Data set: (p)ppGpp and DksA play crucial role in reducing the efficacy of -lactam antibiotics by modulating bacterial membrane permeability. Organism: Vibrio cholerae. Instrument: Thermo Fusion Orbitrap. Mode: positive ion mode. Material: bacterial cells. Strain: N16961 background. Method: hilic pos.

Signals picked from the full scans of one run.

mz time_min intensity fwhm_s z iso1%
283.2246 2.61 7.7e3 37 - -
181.0097 2.61 7.0e3 14 - -
136.0380 2.61 6.3e3 10 - -
295.0663 2.64 5.7e4 17 - -
216.2322 2.64 3.4e4 7 - -
139.0501 2.64 2.8e4 21 - -
382.8226 2.64 2.7e4 17 - -
580.7604 2.64 2.4e4 16 - -
137.0273 2.64 2.3e4 10 - -
137.0659 2.64 2.0e4 17 - -
119.0353 2.64 1.9e4 17 - -
137.0310 2.64 1.9e4 16 - -
81.0530 2.64 1.6e4 350 - -
137.1406 2.64 1.5e4 19 - -
439.9953 2.64 1.2e4 25 - -
644.8637 2.64 1.1e4 16 - -
488.8566 2.64 1.0e4 17 - -
422.0241 2.64 1.0e4 25 - -
450.6105 2.64 9.5e3 10 - -
468.2721 2.64 9.3e3 19 - -
362.9739 2.64 8.0e3 30 - -
566.7836 2.64 7.8e3 17 - -
528.6906 2.64 7.5e3 12 - -
160.0248 2.64 7.2e3 14 - -
199.0012 2.64 7.1e3 25 - -
235.1904 2.64 6.9e3 25 - -
562.7887 2.64 6.6e3 14 - -
341.9946 2.64 6.4e3 9 - -
308.2797 2.64 6.0e3 28 - -
140.0019 2.66 5.6e4 55 - -
137.0263 2.66 3.0e4 16 - -
427.0876 2.66 2.2e4 10 - -
414.9240 2.66 2.0e4 17 - -
434.8927 2.66 1.4e4 19 - -
139.0525 2.66 1.3e4 19 - -
582.7576 2.66 1.3e4 19 - -
364.9816 2.66 1.2e4 21 - -
282.2216 2.66 1.2e4 92 - -
360.9606 2.66 9.5e3 14 - -
274.0813 2.66 8.8e3 14 - -
490.8536 2.66 8.7e3 16 - -
187.1264 2.66 8.1e3 244 - -
647.9690 2.66 8.1e3 14 - -
352.3058 2.66 8.0e3 40 - -
312.0375 2.66 7.9e3 12 - -
184.1809 2.66 7.3e3 32 - -
514.7138 2.66 7.0e3 10 - -
221.1384 2.66 6.8e3 12 - -
131.0816 2.66 6.5e3 65 - -
292.0524 2.69 6.5e4 23 - -
272.1857 2.69 5.7e4 7 - -
311.1463 2.69 4.4e4 12 - -
253.0932 2.69 2.5e4 23 - -
266.0885 2.69 2.3e4 18 - -
437.9981 2.69 2.3e4 26 - -
342.9887 2.69 1.9e4 17 - -
416.9213 2.69 1.5e4 19 - -
396.9190 2.69 1.1e4 17 - -
327.1068 2.69 1.0e4 25 - -
654.6928 2.69 8.8e3 16 - -
329.0051 2.69 8.1e3 23 - -
115.0503 2.69 8.0e3 25 - -
267.1340 2.69 7.9e3 11 - -
366.9790 2.69 7.7e3 14 - -
269.1014 2.72 4.9e4 21 - -
318.3156 2.72 3.0e4 9 - -
164.0567 2.72 2.0e4 7 - -
412.1465 2.75 3.7e4 9 - -
434.1283 2.75 2.9e4 9 - -
306.2640 2.75 8.4e3 19 - -
450.1023 2.78 5.6e4 9 1 19
212.2373 2.78 1.3e4 7 - -
284.0990 2.78 1.1e4 16 - -
204.0282 2.78 8.2e3 14 - -
359.9835 2.78 6.4e3 32 - -
246.2064 2.81 7.3e4 19 - -
244.2635 2.81 5.3e4 9 - -
314.3418 2.81 4.4e4 9 - -
707.7058 2.81 1.2e4 9 - -
561.8376 2.81 1.1e4 9 - -
335.1579 2.81 1.1e4 7 - -
349.1971 2.81 1.0e4 9 - -
709.7029 2.81 9.0e3 9 - -
126.0663 2.81 7.6e3 23 - -
484.3846 2.81 7.0e3 63 - -
543.2045 2.84 5.3e4 9 1 19
409.9783 2.84 4.9e4 11 1 14
501.8820 2.84 4.4e4 11 - -
627.1202 2.84 4.0e4 9 - -
483.9107 2.84 3.5e4 11 - -
665.0760 2.84 2.8e4 7 1 35
485.9080 2.84 2.8e4 11 - -
320.1453 2.84 2.7e4 11 - -
168.0656 2.84 2.5e4 11 - -
144.0656 2.84 2.1e4 12 - -
559.8405 2.84 2.0e4 11 - -
649.1020 2.84 1.9e4 7 - -
503.8795 2.84 1.6e4 11 - -
557.8432 2.84 1.5e4 11 - -
739.0086 2.84 1.3e4 7 - -
